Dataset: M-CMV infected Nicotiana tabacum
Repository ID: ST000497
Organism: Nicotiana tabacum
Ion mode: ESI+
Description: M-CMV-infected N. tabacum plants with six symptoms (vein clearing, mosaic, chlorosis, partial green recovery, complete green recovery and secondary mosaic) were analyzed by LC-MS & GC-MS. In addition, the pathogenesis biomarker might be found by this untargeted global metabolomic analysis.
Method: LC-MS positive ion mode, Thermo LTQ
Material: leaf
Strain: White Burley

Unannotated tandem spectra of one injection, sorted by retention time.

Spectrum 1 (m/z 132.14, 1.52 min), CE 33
{peak_mz = 85.94, rel = 100 / peak_mz = 131.94, rel = 6}

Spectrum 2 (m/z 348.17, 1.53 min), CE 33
{peak_mz = 118.99, rel = 3 / peak_mz = 135.98, rel = 100 / peak_mz = 137.01, rel = 6 / peak_mz = 152.03, rel = 3 / peak_mz = 153.05, rel = 3 / peak_mz = 213.05, rel = 2 / peak_mz = 268.22, rel = 4 / peak_mz = 330.08, rel = 29 / peak_mz = 331.26, rel = 4}

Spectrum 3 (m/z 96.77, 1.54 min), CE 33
{peak_mz = 68.97, rel = 4 / peak_mz = 96.90, rel = 100}

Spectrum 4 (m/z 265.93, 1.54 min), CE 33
{peak_mz = 132.02, rel = 44 / peak_mz = 135.10, rel = 42 / peak_mz = 175.92, rel = 48 / peak_mz = 189.98, rel = 41 / peak_mz = 220.12, rel = 19 / peak_mz = 233.93, rel = 100 / peak_mz = 247.25, rel = 11 / peak_mz = 248.18, rel = 21 / peak_mz = 250.92, rel = 17 / peak_mz = 252.10, rel = 21}

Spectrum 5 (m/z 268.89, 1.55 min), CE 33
{peak_mz = 133.98, rel = 48 / peak_mz = 134.94, rel = 93 / peak_mz = 135.89, rel = 37 / peak_mz = 137.05, rel = 100 / peak_mz = 223.00, rel = 21 / peak_mz = 224.16, rel = 33 / peak_mz = 233.29, rel = 18 / peak_mz = 236.12, rel = 15 / peak_mz = 250.23, rel = 53 / peak_mz = 251.18, rel = 88}

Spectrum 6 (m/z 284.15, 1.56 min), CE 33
{peak_mz = 151.97, rel = 100}

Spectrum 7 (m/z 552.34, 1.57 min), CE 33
{peak_mz = 247.10, rel = 20 / peak_mz = 264.19, rel = 57 / peak_mz = 304.17, rel = 17 / peak_mz = 377.24, rel = 24 / peak_mz = 423.34, rel = 26 / peak_mz = 481.30, rel = 17 / peak_mz = 490.37, rel = 19 / peak_mz = 508.38, rel = 100 / peak_mz = 534.32, rel = 60 / peak_mz = 535.36, rel = 20}

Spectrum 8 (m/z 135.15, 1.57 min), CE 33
{peak_mz = 88.97, rel = 100 / peak_mz = 134.93, rel = 4}

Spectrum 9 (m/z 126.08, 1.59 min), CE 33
{peak_mz = 108.81, rel = 100 / peak_mz = 126.00, rel = 9}

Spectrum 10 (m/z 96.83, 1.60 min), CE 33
{peak_mz = 54.94, rel = 1 / peak_mz = 78.94, rel = 1 / peak_mz = 96.80, rel = 100}

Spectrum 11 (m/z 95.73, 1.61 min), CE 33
{peak_mz = 66.89, rel = 1 / peak_mz = 95.85, rel = 100}

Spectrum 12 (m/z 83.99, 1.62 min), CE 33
{peak_mz = 83.87, rel = 100}

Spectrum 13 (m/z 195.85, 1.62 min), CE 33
{peak_mz = 162.91, rel = 11 / peak_mz = 163.86, rel = 100 / peak_mz = 177.09, rel = 6 / peak_mz = 177.99, rel = 6 / peak_mz = 178.92, rel = 4 / peak_mz = 181.60, rel = 6}

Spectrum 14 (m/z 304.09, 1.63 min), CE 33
{peak_mz = 198.95, rel = 16 / peak_mz = 285.12, rel = 50 / peak_mz = 286.04, rel = 7 / peak_mz = 286.82, rel = 100}

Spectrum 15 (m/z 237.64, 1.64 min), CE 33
{peak_mz = 71.87, rel = 33 / peak_mz = 128.89, rel = 5 / peak_mz = 147.04, rel = 18 / peak_mz = 185.13, rel = 57 / peak_mz = 186.09, rel = 4 / peak_mz = 213.13, rel = 100 / peak_mz = 214.26, rel = 10 / peak_mz = 219.82, rel = 4 / peak_mz = 226.09, rel = 7 / peak_mz = 228.80, rel = 5}

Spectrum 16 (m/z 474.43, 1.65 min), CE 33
{peak_mz = 146.96, rel = 9 / peak_mz = 213.05, rel = 7 / peak_mz = 226.20, rel = 25 / peak_mz = 244.15, rel = 17 / peak_mz = 245.13, rel = 12 / peak_mz = 262.21, rel = 100 / peak_mz = 263.17, rel = 9 / peak_mz = 328.24, rel = 13 / peak_mz = 375.42, rel = 19 / peak_mz = 456.37, rel = 8}

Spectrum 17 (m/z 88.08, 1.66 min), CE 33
{peak_mz = 87.13, rel = 6 / peak_mz = 88.00, rel = 100}

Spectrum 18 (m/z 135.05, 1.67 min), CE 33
{peak_mz = 88.98, rel = 100 / peak_mz = 116.98, rel = 2 / peak_mz = 134.90, rel = 12}

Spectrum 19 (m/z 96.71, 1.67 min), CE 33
{peak_mz = 68.90, rel = 1 / peak_mz = 96.97, rel = 100}

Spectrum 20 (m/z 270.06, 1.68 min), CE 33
{peak_mz = 251.23, rel = 5 / peak_mz = 252.58, rel = 22 / peak_mz = 253.21, rel = 100}

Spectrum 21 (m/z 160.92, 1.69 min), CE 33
{peak_mz = 87.92, rel = 26 / peak_mz = 103.87, rel = 6 / peak_mz = 106.12, rel = 8 / peak_mz = 106.94, rel = 22 / peak_mz = 130.02, rel = 7 / peak_mz = 131.98, rel = 10 / peak_mz = 141.98, rel = 7 / peak_mz = 142.96, rel = 13 / peak_mz = 144.04, rel = 100 / peak_mz = 161.07, rel = 12}

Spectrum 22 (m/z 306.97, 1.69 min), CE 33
{peak_mz = 130.05, rel = 3 / peak_mz = 220.00, rel = 100}

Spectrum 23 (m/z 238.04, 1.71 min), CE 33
{peak_mz = 87.94, rel = 100}

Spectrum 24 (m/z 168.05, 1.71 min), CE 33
{peak_mz = 120.87, rel = 3 / peak_mz = 134.88, rel = 9 / peak_mz = 149.15, rel = 3 / peak_mz = 150.17, rel = 8 / peak_mz = 151.02, rel = 100}

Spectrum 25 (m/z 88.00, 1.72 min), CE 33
{peak_mz = 71.00, rel = 1 / peak_mz = 87.84, rel = 100}

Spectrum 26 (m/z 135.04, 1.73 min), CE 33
{peak_mz = 88.85, rel = 100 / peak_mz = 116.77, rel = 3 / peak_mz = 135.18, rel = 18}

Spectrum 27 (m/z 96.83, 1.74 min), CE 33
{peak_mz = 68.97, rel = 1 / peak_mz = 96.95, rel = 100}

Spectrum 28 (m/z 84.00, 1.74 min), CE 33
{peak_mz = 83.91, rel = 100}

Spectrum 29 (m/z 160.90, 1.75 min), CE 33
{peak_mz = 105.98, rel = 7 / peak_mz = 106.98, rel = 21 / peak_mz = 128.94, rel = 8 / peak_mz = 130.00, rel = 8 / peak_mz = 132.05, rel = 12 / peak_mz = 133.00, rel = 7 / peak_mz = 142.05, rel = 10 / peak_mz = 143.03, rel = 18 / peak_mz = 143.96, rel = 100 / peak_mz = 161.10, rel = 15}

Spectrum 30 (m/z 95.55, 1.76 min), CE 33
{peak_mz = 66.80, rel = 1 / peak_mz = 95.89, rel = 100}

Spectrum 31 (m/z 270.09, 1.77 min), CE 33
{peak_mz = 252.92, rel = 100}

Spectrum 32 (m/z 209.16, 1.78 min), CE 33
{peak_mz = 121.00, rel = 2 / peak_mz = 134.00, rel = 2 / peak_mz = 163.09, rel = 2 / peak_mz = 191.25, rel = 5 / peak_mz = 191.94, rel = 100 / peak_mz = 193.07, rel = 4}

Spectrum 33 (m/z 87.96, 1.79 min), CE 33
{peak_mz = 87.99, rel = 100}

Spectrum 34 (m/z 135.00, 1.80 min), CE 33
{peak_mz = 88.96, rel = 100 / peak_mz = 106.93, rel = 3 / peak_mz = 135.05, rel = 23}

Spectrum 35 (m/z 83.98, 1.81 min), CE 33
{peak_mz = 82.91, rel = 2 / peak_mz = 83.83, rel = 100}

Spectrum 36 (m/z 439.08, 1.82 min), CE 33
{peak_mz = 174.01, rel = 10 / peak_mz = 219.98, rel = 100}

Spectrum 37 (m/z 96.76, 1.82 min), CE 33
{peak_mz = 68.92, rel = 1 / peak_mz = 96.87, rel = 100}

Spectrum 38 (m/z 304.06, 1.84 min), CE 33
{peak_mz = 199.01, rel = 19 / peak_mz = 257.99, rel = 2 / peak_mz = 285.22, rel = 3 / peak_mz = 286.12, rel = 14 / peak_mz = 286.95, rel = 100}

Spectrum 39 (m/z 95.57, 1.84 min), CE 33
{peak_mz = 68.02, rel = 1 / peak_mz = 95.88, rel = 100}

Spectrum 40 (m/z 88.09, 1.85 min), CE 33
{peak_mz = 71.07, rel = 1 / peak_mz = 87.94, rel = 100}

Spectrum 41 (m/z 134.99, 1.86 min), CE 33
{peak_mz = 88.06, rel = 5 / peak_mz = 88.98, rel = 100 / peak_mz = 106.94, rel = 2 / peak_mz = 135.01, rel = 20}

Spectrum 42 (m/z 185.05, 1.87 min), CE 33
{peak_mz = 109.89, rel = 3 / peak_mz = 133.83, rel = 100 / peak_mz = 166.11, rel = 5 / peak_mz = 166.93, rel = 9 / peak_mz = 168.00, rel = 3}

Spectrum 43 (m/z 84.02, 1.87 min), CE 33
{peak_mz = 55.01, rel = 1 / peak_mz = 83.81, rel = 100}

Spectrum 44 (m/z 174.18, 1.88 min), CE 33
{peak_mz = 125.97, rel = 8 / peak_mz = 126.97, rel = 50 / peak_mz = 128.01, rel = 100 / peak_mz = 156.03, rel = 4 / peak_mz = 157.00, rel = 5}

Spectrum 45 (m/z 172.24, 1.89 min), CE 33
{peak_mz = 123.95, rel = 3 / peak_mz = 125.02, rel = 22 / peak_mz = 125.95, rel = 80 / peak_mz = 126.94, rel = 100 / peak_mz = 153.98, rel = 2 / peak_mz = 155.06, rel = 5 / peak_mz = 156.07, rel = 5}

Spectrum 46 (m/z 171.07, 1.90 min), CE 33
{peak_mz = 124.05, rel = 21 / peak_mz = 125.00, rel = 100 / peak_mz = 125.99, rel = 67 / peak_mz = 152.96, rel = 4 / peak_mz = 154.07, rel = 5 / peak_mz = 155.02, rel = 3}

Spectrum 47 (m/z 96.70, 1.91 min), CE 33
{peak_mz = 67.99, rel = 1 / peak_mz = 97.02, rel = 100}

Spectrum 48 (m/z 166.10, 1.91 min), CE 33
{peak_mz = 120.05, rel = 100 / peak_mz = 120.96, rel = 2 / peak_mz = 149.01, rel = 4}

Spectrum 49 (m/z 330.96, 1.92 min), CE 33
{peak_mz = 119.98, rel = 9 / peak_mz = 166.08, rel = 100}

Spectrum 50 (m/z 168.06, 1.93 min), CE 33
{peak_mz = 120.06, rel = 21 / peak_mz = 121.00, rel = 100 / peak_mz = 122.05, rel = 3 / peak_mz = 150.01, rel = 6}

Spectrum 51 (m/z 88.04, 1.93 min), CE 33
{peak_mz = 87.04, rel = 8 / peak_mz = 87.99, rel = 100}

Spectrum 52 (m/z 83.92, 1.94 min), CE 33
{peak_mz = 83.91, rel = 100}

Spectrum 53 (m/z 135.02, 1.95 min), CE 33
{peak_mz = 88.98, rel = 100 / peak_mz = 106.90, rel = 2 / peak_mz = 116.97, rel = 2 / peak_mz = 135.02, rel = 21}

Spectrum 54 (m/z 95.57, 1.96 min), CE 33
{peak_mz = 94.90, rel = 100 / peak_mz = 95.99, rel = 72}

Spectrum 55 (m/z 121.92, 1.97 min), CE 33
{peak_mz = 104.90, rel = 100 / peak_mz = 121.96, rel = 27}

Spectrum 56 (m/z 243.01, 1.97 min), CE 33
{peak_mz = 104.92, rel = 3 / peak_mz = 122.09, rel = 100}

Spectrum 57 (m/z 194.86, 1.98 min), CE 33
{peak_mz = 104.83, rel = 14 / peak_mz = 121.45, rel = 4 / peak_mz = 122.10, rel = 100 / peak_mz = 133.93, rel = 4 / peak_mz = 134.88, rel = 8 / peak_mz = 161.83, rel = 20 / peak_mz = 162.96, rel = 17 / peak_mz = 167.02, rel = 4 / peak_mz = 176.21, rel = 9 / peak_mz = 177.16, rel = 15}

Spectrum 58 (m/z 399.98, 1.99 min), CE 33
{peak_mz = 122.00, rel = 100 / peak_mz = 149.08, rel = 3 / peak_mz = 205.01, rel = 3 / peak_mz = 279.01, rel = 32}

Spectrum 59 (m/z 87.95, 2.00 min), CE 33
{peak_mz = 86.98, rel = 30 / peak_mz = 87.95, rel = 100}

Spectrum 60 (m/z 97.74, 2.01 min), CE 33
{peak_mz = 68.99, rel = 2 / peak_mz = 97.96, rel = 100}

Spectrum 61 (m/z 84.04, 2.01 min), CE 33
{peak_mz = 83.87, rel = 100}

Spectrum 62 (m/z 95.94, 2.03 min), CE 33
{peak_mz = 94.81, rel = 100 / peak_mz = 95.88, rel = 93}

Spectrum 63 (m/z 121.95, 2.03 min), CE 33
{peak_mz = 105.02, rel = 100 / peak_mz = 121.97, rel = 25}

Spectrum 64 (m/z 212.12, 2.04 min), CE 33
{peak_mz = 193.14, rel = 3 / peak_mz = 194.06, rel = 7 / peak_mz = 195.07, rel = 100}

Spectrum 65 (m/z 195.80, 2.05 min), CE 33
{peak_mz = 88.94, rel = 14 / peak_mz = 120.95, rel = 19 / peak_mz = 122.02, rel = 5 / peak_mz = 132.91, rel = 19 / peak_mz = 151.05, rel = 4 / peak_mz = 163.09, rel = 18 / peak_mz = 163.94, rel = 100 / peak_mz = 177.08, rel = 15 / peak_mz = 178.03, rel = 11 / peak_mz = 181.61, rel = 5}

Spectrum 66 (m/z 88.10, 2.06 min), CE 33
{peak_mz = 86.82, rel = 7 / peak_mz = 87.90, rel = 100}

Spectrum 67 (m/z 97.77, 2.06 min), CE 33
{peak_mz = 54.93, rel = 1 / peak_mz = 68.93, rel = 2 / peak_mz = 97.89, rel = 100}

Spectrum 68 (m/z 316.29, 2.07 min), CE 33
{peak_mz = 159.07, rel = 3 / peak_mz = 176.06, rel = 13 / peak_mz = 184.19, rel = 4 / peak_mz = 216.03, rel = 100 / peak_mz = 217.09, rel = 10 / peak_mz = 260.14, rel = 5}

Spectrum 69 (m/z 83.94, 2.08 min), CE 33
{peak_mz = 83.12, rel = 3 / peak_mz = 83.91, rel = 100}

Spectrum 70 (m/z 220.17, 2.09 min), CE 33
{peak_mz = 89.88, rel = 36 / peak_mz = 115.95, rel = 3 / peak_mz = 174.11, rel = 4 / peak_mz = 184.09, rel = 24 / peak_mz = 202.02, rel = 100 / peak_mz = 203.12, rel = 2}

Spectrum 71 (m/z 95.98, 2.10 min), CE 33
{peak_mz = 94.94, rel = 100 / peak_mz = 95.94, rel = 85}

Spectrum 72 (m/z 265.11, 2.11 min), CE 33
{peak_mz = 89.04, rel = 5 / peak_mz = 97.94, rel = 2 / peak_mz = 113.97, rel = 15 / peak_mz = 115.07, rel = 11 / peak_mz = 152.02, rel = 14 / peak_mz = 176.99, rel = 70 / peak_mz = 178.08, rel = 2 / peak_mz = 206.10, rel = 23 / peak_mz = 248.09, rel = 100 / peak_mz = 249.16, rel = 5}

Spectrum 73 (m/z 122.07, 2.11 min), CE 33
{peak_mz = 104.96, rel = 100 / peak_mz = 121.96, rel = 30}

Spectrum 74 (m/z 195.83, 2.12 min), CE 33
{peak_mz = 163.18, rel = 21 / peak_mz = 163.92, rel = 100 / peak_mz = 177.01, rel = 6 / peak_mz = 177.97, rel = 12 / peak_mz = 178.97, rel = 4 / peak_mz = 181.72, rel = 5}

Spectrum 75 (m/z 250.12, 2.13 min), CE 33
{peak_mz = 81.88, rel = 2 / peak_mz = 83.91, rel = 100 / peak_mz = 135.99, rel = 16 / peak_mz = 232.14, rel = 2}

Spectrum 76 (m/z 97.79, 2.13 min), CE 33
{peak_mz = 54.90, rel = 2 / peak_mz = 68.94, rel = 1 / peak_mz = 97.95, rel = 100}

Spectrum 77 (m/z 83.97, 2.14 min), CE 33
{peak_mz = 83.90, rel = 100}

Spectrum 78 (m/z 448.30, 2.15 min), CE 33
{peak_mz = 259.10, rel = 100 / peak_mz = 260.23, rel = 17 / peak_mz = 277.23, rel = 11 / peak_mz = 284.19, rel = 40 / peak_mz = 301.25, rel = 84 / peak_mz = 302.22, rel = 29 / peak_mz = 319.17, rel = 43 / peak_mz = 406.23, rel = 56 / peak_mz = 430.34, rel = 65 / peak_mz = 431.35, rel = 27}

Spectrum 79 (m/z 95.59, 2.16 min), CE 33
{peak_mz = 62.95, rel = 1 / peak_mz = 68.04, rel = 1 / peak_mz = 95.82, rel = 100}

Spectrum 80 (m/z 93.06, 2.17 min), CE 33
{peak_mz = 60.87, rel = 3 / peak_mz = 74.94, rel = 2 / peak_mz = 92.97, rel = 100}

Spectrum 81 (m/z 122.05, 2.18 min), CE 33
{peak_mz = 104.95, rel = 100 / peak_mz = 121.94, rel = 30}

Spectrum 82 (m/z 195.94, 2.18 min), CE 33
{peak_mz = 163.18, rel = 18 / peak_mz = 163.86, rel = 100 / peak_mz = 177.00, rel = 4 / peak_mz = 178.03, rel = 12 / peak_mz = 179.14, rel = 3 / peak_mz = 181.61, rel = 5}

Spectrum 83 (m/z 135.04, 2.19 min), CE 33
{peak_mz = 88.99, rel = 100 / peak_mz = 107.00, rel = 3 / peak_mz = 117.06, rel = 4 / peak_mz = 135.05, rel = 29}

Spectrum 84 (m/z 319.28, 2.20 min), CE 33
{peak_mz = 259.19, rel = 2 / peak_mz = 277.13, rel = 100 / peak_mz = 278.21, rel = 16 / peak_mz = 284.19, rel = 49 / peak_mz = 285.27, rel = 9 / peak_mz = 301.28, rel = 22 / peak_mz = 302.07, rel = 35 / peak_mz = 303.10, rel = 7}

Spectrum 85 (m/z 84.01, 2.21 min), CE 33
{peak_mz = 83.11, rel = 2 / peak_mz = 83.84, rel = 100}

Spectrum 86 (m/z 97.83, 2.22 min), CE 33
{peak_mz = 68.97, rel = 2 / peak_mz = 69.95, rel = 1 / peak_mz = 97.86, rel = 100}

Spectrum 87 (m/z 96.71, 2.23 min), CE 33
{peak_mz = 95.95, rel = 64 / peak_mz = 96.95, rel = 100}

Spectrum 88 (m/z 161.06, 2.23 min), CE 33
{peak_mz = 144.02, rel = 100}

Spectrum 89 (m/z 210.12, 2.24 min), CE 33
{peak_mz = 191.23, rel = 40 / peak_mz = 192.15, rel = 100 / peak_mz = 193.08, rel = 47}

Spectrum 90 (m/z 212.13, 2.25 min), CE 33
{peak_mz = 192.14, rel = 31 / peak_mz = 193.19, rel = 100 / peak_mz = 194.13, rel = 57 / peak_mz = 195.18, rel = 6}

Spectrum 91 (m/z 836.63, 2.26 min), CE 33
{peak_mz = 314.99, rel = 35 / peak_mz = 419.32, rel = 64 / peak_mz = 626.12, rel = 82 / peak_mz = 627.43, rel = 100 / peak_mz = 644.17, rel = 64 / peak_mz = 650.50, rel = 57 / peak_mz = 681.67, rel = 46 / peak_mz = 762.54, rel = 64 / peak_mz = 763.43, rel = 52 / peak_mz = 818.21, rel = 97}

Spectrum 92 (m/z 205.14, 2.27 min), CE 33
{peak_mz = 188.03, rel = 100}

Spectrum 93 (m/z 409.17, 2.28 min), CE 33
{peak_mz = 146.00, rel = 3 / peak_mz = 188.05, rel = 31 / peak_mz = 205.11, rel = 100}

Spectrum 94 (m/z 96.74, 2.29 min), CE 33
{peak_mz = 67.93, rel = 1 / peak_mz = 68.91, rel = 1 / peak_mz = 96.83, rel = 100}

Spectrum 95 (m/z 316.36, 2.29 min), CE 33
{peak_mz = 101.91, rel = 100 / peak_mz = 102.89, rel = 3 / peak_mz = 114.94, rel = 3 / peak_mz = 122.95, rel = 27 / peak_mz = 128.06, rel = 4 / peak_mz = 132.93, rel = 3 / peak_mz = 184.07, rel = 9 / peak_mz = 255.05, rel = 3}

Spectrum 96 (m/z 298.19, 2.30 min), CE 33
{peak_mz = 135.92, rel = 100 / peak_mz = 136.99, rel = 3 / peak_mz = 144.94, rel = 2 / peak_mz = 162.88, rel = 7 / peak_mz = 280.94, rel = 3}

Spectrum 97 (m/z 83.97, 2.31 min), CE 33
{peak_mz = 83.01, rel = 3 / peak_mz = 83.85, rel = 100}

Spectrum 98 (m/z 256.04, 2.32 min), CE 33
{peak_mz = 237.12, rel = 3 / peak_mz = 239.06, rel = 100}

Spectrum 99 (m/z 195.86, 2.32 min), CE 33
{peak_mz = 138.14, rel = 2 / peak_mz = 163.25, rel = 26 / peak_mz = 163.88, rel = 100 / peak_mz = 177.00, rel = 5 / peak_mz = 177.94, rel = 7 / peak_mz = 178.98, rel = 3 / peak_mz = 181.72, rel = 6}

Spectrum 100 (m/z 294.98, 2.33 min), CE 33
{peak_mz = 123.04, rel = 4 / peak_mz = 193.26, rel = 11 / peak_mz = 223.70, rel = 100 / peak_mz = 232.34, rel = 4 / peak_mz = 233.07, rel = 3 / peak_mz = 250.60, rel = 23 / peak_mz = 251.38, rel = 4 / peak_mz = 261.72, rel = 49 / peak_mz = 277.07, rel = 85 / peak_mz = 278.19, rel = 6}
